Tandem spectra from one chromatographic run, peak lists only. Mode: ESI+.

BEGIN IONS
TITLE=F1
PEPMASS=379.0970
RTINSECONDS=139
84.015 410
84.053 186
86.068 759
87.072 151
102.024 186
106.021 108
110.037 258
116.038 118
120.031 597
129.068 191
130.013 135
133.024 118
143.078 127
147.037 195
147.072 213
155.035 268
156.037 124
157.055 999
167.038 139
171.030 111
185.044 621
195.063 111
199.058 219
217.021 186
217.038 164
218.021 115
227.044 477
228.076 112
235.081 136
261.060 141
264.066 111
282.080 112
284.052 108
324.083 194
327.080 209
340.103 194
END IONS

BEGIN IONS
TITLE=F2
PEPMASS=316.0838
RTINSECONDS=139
84.016 51
84.050 27
86.067 65
102.023 32
104.020 188
112.052 160
115.053 38
120.046 36
125.034 26
129.064 35
132.065 22
140.040 43
141.062 76
153.022 28
157.064 62
183.074 264
183.098 50
185.042 37
188.044 186
195.023 102
200.097 244
201.099 36
202.037 31
209.048 33
212.045 38
213.030 206
214.035 26
227.053 137
229.093 330
230.096 49
244.070 21
255.043 100
272.064 999
273.065 126
292.090 36
298.075 25
END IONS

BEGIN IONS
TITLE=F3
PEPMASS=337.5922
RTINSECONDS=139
84.015 62
101.039 29
115.051 35
130.012 164
136.035 100
143.077 768
144.079 47
147.034 204
171.066 177
227.043 113
233.067 207
234.070 31
244.065 999
245.068 106
261.054 133
268.095 44
330.098 25
END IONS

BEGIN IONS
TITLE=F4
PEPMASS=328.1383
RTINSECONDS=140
84.015 24
86.067 114
98.028 26
116.034 22
118.051 75
169.087 129
170.090 21
183.062 55
183.098 95
197.074 118
198.080 21
211.088 147
215.082 839
216.084 86
229.094 999
230.098 121
328.139 457
END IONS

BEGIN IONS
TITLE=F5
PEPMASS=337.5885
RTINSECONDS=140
84.014 85
84.052 29
102.021 35
110.035 32
115.051 35
130.010 168
136.034 197
143.075 818
144.078 60
147.033 243
171.065 124
202.063 26
226.064 22
227.040 120
233.064 179
244.063 999
245.065 129
261.052 126
262.055 25
268.094 43
END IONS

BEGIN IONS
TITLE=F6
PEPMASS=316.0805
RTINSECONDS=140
84.014 126
84.050 70
86.066 163
98.027 34
102.022 70
104.018 208
112.052 148
115.048 58
120.042 72
129.062 125
130.011 89
130.065 33
140.041 52
141.059 56
153.023 38
171.022 34
183.070 162
183.097 78
185.040 41
188.042 232
189.041 34
193.033 34
195.022 59
199.018 33
200.095 175
213.032 90
217.070 39
222.065 50
227.045 68
229.090 285
240.067 117
255.038 79
256.043 41
272.062 999
273.065 132
292.092 32
END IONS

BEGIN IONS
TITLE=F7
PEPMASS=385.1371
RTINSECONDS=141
86.065 56
127.046 96
155.034 106
169.083 35
171.062 31
215.077 999
216.079 105
268.089 53
272.084 418
273.087 48
339.144 39
385.137 147
END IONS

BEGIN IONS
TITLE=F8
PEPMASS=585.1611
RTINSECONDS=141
84.013 41
86.065 153
101.036 55
115.048 60
131.076 81
148.015 57
169.082 49
181.044 21
183.059 40
196.089 22
197.071 102
198.066 101
199.050 97
208.040 24
214.093 56
225.058 45
226.054 149
227.038 131
229.051 77
242.081 138
325.097 89
339.108 28
344.086 999
345.090 180
371.089 37
389.093 35
438.148 69
468.116 23
472.109 31
486.121 158
487.123 38
585.162 949
END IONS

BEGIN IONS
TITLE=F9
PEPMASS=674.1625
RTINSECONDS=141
102.021 20
115.049 21
130.008 53
136.033 40
143.074 37
147.031 163
215.075 44
227.036 57
229.054 41
233.061 131
244.060 999
245.063 120
261.050 82
268.092 43
332.051 97
407.081 25
431.106 51
504.104 741
505.106 229
506.106 28
672.161 26
674.161 214
END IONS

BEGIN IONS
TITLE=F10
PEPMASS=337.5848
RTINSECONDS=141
82.022 86
83.030 55
84.016 88
84.049 311
85.019 56
86.066 68
102.020 57
110.035 505
115.050 95
116.031 95
120.042 176
129.063 188
130.009 240
130.044 86
136.033 159
138.024 81
143.074 668
147.030 179
147.068 58
155.043 64
171.061 187
226.060 130
226.086 80
227.038 159
229.087 59
233.062 202
240.059 130
244.059 999
244.094 474
245.065 80
261.049 110
266.087 104
268.098 58
274.072 147
298.073 63
312.064 97
END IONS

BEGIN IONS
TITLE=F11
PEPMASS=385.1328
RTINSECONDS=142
86.064 52
127.044 90
155.033 110
169.081 28
171.060 28
215.075 999
216.078 93
268.087 53
272.080 341
273.083 43
339.140 31
385.132 128
END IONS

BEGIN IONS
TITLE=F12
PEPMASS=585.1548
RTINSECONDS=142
84.012 24
86.064 138
101.035 22
115.048 24
131.074 87
169.082 20
183.056 34
197.069 33
198.065 32
199.047 121
208.035 25
214.090 24
225.057 38
226.051 62
227.034 103
229.051 80
242.078 135
247.057 24
325.091 22
344.081 999
345.084 159
438.145 26
486.114 44
585.156 291
END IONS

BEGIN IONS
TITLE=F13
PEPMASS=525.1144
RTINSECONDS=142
86.064 47
130.007 42
147.030 105
226.051 28
227.035 41
244.057 999
245.059 119
357.110 27
379.087 32
525.117 26
END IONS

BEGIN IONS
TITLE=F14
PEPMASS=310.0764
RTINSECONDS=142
84.049 157
86.063 22
104.016 999
105.019 61
106.012 38
116.030 30
120.041 119
129.060 108
130.008 22
130.043 95
147.066 108
199.056 39
217.069 213
218.074 26
226.088 80
227.093 22
244.093 955
245.058 130
245.074 136
245.091 119
246.060 24
279.039 28
286.083 85
310.075 40
END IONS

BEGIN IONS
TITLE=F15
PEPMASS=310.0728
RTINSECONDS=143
84.012 28
84.048 158
86.063 33
101.072 23
104.015 899
105.017 49
106.009 70
120.040 146
129.059 92
130.041 135
147.063 159
148.024 24
153.052 25
199.055 41
212.072 21
217.066 212
218.071 22
223.047 30
226.086 62
229.030 20
244.090 999
245.071 135
245.090 132
246.058 22
251.044 25
277.076 28
279.032 54
286.076 36
END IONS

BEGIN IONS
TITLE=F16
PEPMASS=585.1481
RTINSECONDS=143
84.011 33
86.063 150
87.068 20
101.035 23
129.058 25
131.073 89
169.076 23
183.055 43
197.065 37
198.059 20
199.045 131
208.035 26
214.090 24
225.056 26
226.051 41
227.031 136
229.047 89
242.074 156
326.074 25
344.077 999
345.082 150
346.082 25
438.139 21
486.111 34
585.150 196
END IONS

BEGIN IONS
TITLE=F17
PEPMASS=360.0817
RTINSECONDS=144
86.062 43
104.014 208
116.029 79
120.038 61
132.055 22
181.037 34
201.040 106
217.063 211
218.066 27
229.027 119
229.082 999
230.085 106
245.050 140
246.053 29
263.054 71
360.083 367
END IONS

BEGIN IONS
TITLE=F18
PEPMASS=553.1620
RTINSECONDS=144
84.047 33
86.062 115
110.029 29
120.038 105
130.004 58
136.028 101
147.026 181
148.031 26
169.077 62
183.088 102
211.076 90
212.079 22
227.026 42
229.083 37
244.052 999
245.036 510
246.042 43
283.055 57
310.115 65
311.038 28
343.093 40
407.133 31
440.111 34
553.161 668
END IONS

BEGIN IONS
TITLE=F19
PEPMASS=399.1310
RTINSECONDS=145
84.009 35
86.061 78
127.040 28
141.017 46
143.066 83
169.003 34
171.052 41
183.014 25
183.087 158
215.067 55
229.079 999
230.082 105
231.084 22
238.041 38
266.026 284
267.029 38
286.080 21
351.089 306
352.092 65
397.078 26
END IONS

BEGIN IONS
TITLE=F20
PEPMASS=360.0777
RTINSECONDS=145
86.061 90
104.013 166
116.027 94
120.036 120
129.053 23
132.054 51
155.067 41
181.035 34
200.072 144
201.036 117
202.040 39
217.061 303
228.054 35
229.024 99
229.079 999
230.081 88
245.048 176
263.051 58
360.078 351
END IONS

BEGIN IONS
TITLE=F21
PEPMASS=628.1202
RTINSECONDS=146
86.061 21
127.038 60
141.050 40
155.026 118
159.020 27
169.038 25
186.059 88
187.006 32
197.061 36
214.044 32
243.051 42
256.042 29
284.028 118
285.028 23
397.077 24
415.080 999
416.083 211
417.086 25
497.069 21
628.121 79
END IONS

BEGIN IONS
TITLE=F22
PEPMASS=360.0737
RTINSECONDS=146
84.045 41
86.061 307
88.003 27
101.029 26
104.012 182
113.065 24
116.026 205
120.035 195
132.055 39
166.026 44
181.033 33
188.004 26
200.070 117
201.034 114
201.054 86
202.056 22
217.058 466
218.063 45
228.055 23
229.023 94
229.076 999
230.082 43
245.044 263
246.049 73
247.042 24
263.049 133
360.073 388
END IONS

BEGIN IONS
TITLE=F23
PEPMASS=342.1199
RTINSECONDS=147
86.059 132
183.082 65
211.069 97
229.074 999
230.075 119
342.120 228
END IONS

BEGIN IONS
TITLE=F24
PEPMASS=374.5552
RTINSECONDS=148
84.006 68
84.043 102
86.058 999
87.062 54
102.012 134
104.010 66
116.023 92
120.031 121
122.011 53
129.051 88
130.037 60
131.065 64
132.051 317
147.055 199
156.018 46
167.019 422
168.023 70
185.023 349
188.002 66
193.026 49
197.055 179
215.008 159
215.059 419
216.060 58
217.054 205
218.056 62
225.040 64
226.063 48
233.009 344
242.066 175
243.046 618
244.077 900
245.065 160
261.052 69
293.001 50
315.057 59
END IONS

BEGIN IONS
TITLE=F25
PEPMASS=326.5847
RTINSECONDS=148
84.006 75
86.057 365
101.027 26
115.039 27
129.997 157
147.018 226
169.068 251
183.079 29
185.094 412
186.097 46
191.074 43
197.053 145
198.051 23
211.064 33
213.079 191
214.081 24
227.016 137
244.038 999
245.040 105
310.098 130
311.098 27
END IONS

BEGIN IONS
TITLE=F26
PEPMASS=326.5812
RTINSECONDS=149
84.005 83
86.056 401
115.039 26
128.054 39
129.995 181
147.016 216
169.066 276
170.070 29
183.078 26
185.091 488
186.095 39
191.071 58
197.052 191
198.052 33
211.064 32
213.077 187
214.079 27
227.015 155
244.035 999
245.037 110
310.095 145
311.099 25
END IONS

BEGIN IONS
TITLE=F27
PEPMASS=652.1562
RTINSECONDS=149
86.057 23
129.995 35
147.016 139
169.066 134
185.092 79
197.051 95
213.077 88
227.015 44
244.035 999
245.038 107
310.095 107
311.096 22
381.141 39
409.126 171
410.128 42
427.092 22
440.084 409
441.087 94
652.155 198
END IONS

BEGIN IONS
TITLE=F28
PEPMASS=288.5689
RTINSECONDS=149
83.020 30
86.056 221
93.003 35
95.018 29
110.023 999
111.027 48
116.021 714
117.023 40
138.010 38
161.045 38
178.063 264
179.065 21
183.076 26
206.049 29
223.069 365
224.072 52
251.053 392
252.055 50
END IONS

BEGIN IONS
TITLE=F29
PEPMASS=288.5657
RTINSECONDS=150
83.020 26
86.056 346
95.016 24
110.022 999
111.025 55
116.020 978
117.022 60
138.008 52
161.043 52
178.061 191
183.076 39
206.046 25
211.060 27
223.066 455
224.068 52
251.051 651
252.054 84
END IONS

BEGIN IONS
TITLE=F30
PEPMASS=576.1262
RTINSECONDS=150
83.021 14
86.055 57
95.016 19
110.022 469
111.025 25
116.020 123
120.028 14
138.008 61
178.061 374
179.064 32
183.075 323
184.077 36
206.046 41
211.060 304
212.063 46
223.066 492
224.069 54
229.063 70
234.030 18
251.051 619
252.054 78
324.102 13
326.080 635
327.082 109
330.063 18
433.121 19
439.119 52
461.108 211
462.110 52
576.126 999
END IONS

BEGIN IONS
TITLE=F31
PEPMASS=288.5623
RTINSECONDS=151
83.020 31
86.055 261
95.015 26
110.021 999
111.023 53
116.018 772
117.020 56
138.007 37
161.041 54
178.059 219
179.063 34
181.034 21
183.073 32
206.045 27
223.064 431
224.066 47
251.048 530
252.050 70
END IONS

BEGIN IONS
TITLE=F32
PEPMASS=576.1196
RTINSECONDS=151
83.020 22
86.055 85
93.001 19
110.021 506
111.022 41
116.018 184
120.026 19
138.005 61
165.988 15
178.059 394
179.062 49
183.073 362
184.076 42
206.045 52
211.057 356
212.059 59
217.044 15
223.064 529
224.066 65
229.062 161
230.067 17
234.028 15
244.029 24
245.013 53
251.048 650
252.050 54
253.052 16
326.076 661
327.079 108
330.057 15
348.067 15
439.117 52
461.104 265
462.103 47
489.039 17
576.119 999
END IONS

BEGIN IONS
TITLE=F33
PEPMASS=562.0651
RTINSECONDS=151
104.005 127
130.029 73
175.034 48
185.015 96
203.019 64
229.061 999
230.064 127
316.003 89
334.007 20
360.051 161
361.054 30
562.065 42
END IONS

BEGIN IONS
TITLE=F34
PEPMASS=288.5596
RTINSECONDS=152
83.018 24
84.003 47
86.054 287
87.057 32
92.999 30
95.014 34
110.020 999
111.022 80
112.031 21
116.017 810
117.019 72
120.025 50
129.990 23
138.005 29
161.040 49
178.057 188
179.056 23
206.041 35
211.057 23
219.021 42
223.061 331
224.063 46
251.046 436
252.045 99
END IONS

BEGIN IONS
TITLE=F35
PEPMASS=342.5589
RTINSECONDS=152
84.002 204
86.054 999
87.011 62
87.055 78
101.024 40
102.003 58
115.981 28
116.017 65
118.032 658
120.026 27
129.007 106
132.040 62
133.001 267
183.037 43
183.068 49
185.086 219
186.086 31
197.045 533
198.047 48
211.058 64
212.011 33
212.996 524
213.075 133
214.001 55
214.063 66
215.047 380
216.042 43
225.031 100
227.080 29
229.058 80
230.019 352
231.077 31
243.033 806
244.035 111
245.091 59
340.046 56
END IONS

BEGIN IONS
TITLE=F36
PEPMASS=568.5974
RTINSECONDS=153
84.038 21
86.052 51
115.032 33
129.043 67
133.000 28
183.068 22
197.043 23
198.038 54
212.994 76
226.022 165
227.024 25
230.014 999
231.017 111
329.043 37
339.058 48
468.048 60
END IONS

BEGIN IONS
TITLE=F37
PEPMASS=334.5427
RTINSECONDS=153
86.053 377
87.012 23
87.055 26
87.995 55
96.032 38
115.031 23
122.003 43
125.012 118
132.998 20
139.021 34
141.038 118
156.032 181
157.035 20
166.013 27
167.007 169
168.013 27
183.032 47
183.069 46
184.025 164
194.991 64
201.036 999
202.038 68
212.011 458
213.013 51
229.021 63
229.056 470
230.060 48
239.036 50
263.030 20
264.019 27
309.015 130
326.035 52
327.034 20
END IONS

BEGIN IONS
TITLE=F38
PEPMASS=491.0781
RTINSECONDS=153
86.052 36
102.004 21
120.024 142
136.013 267
183.031 27
183.070 24
199.022 60
217.039 59
227.004 54
229.019 78
229.056 999
230.060 115
235.044 90
245.023 93
247.020 30
263.027 75
264.029 23
344.035 223
345.036 31
374.016 61
END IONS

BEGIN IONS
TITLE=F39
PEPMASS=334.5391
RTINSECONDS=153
86.051 400
87.054 24
87.993 43
115.030 24
120.023 28
125.011 66
132.041 29
141.038 102
156.030 192
166.010 24
167.005 152
183.031 36
183.065 59
184.025 146
194.988 83
201.034 999
202.035 100
212.009 618
213.012 75
229.018 89
229.054 510
230.057 69
239.031 33
264.016 39
309.012 100
326.032 65
END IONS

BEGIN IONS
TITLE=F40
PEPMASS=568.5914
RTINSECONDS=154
84.037 30
86.052 80
115.031 46
129.041 85
132.998 49
183.068 23
197.040 38
198.036 67
212.993 86
214.060 22
226.019 231
227.023 27
228.070 31
230.012 999
231.013 104
329.037 28
339.055 66
340.055 22
440.060 30
468.043 56
END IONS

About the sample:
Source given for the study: Homo sapiens
Instrument: maXis
Setting: aerobic
Extract: SPE, 100% methanol elution
Medium: tryptic soy broth
Method: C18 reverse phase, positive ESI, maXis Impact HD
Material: culture supernatant
Strain: Staphylococcus epidermidis NIHLM023
Study: HMP cultures full set
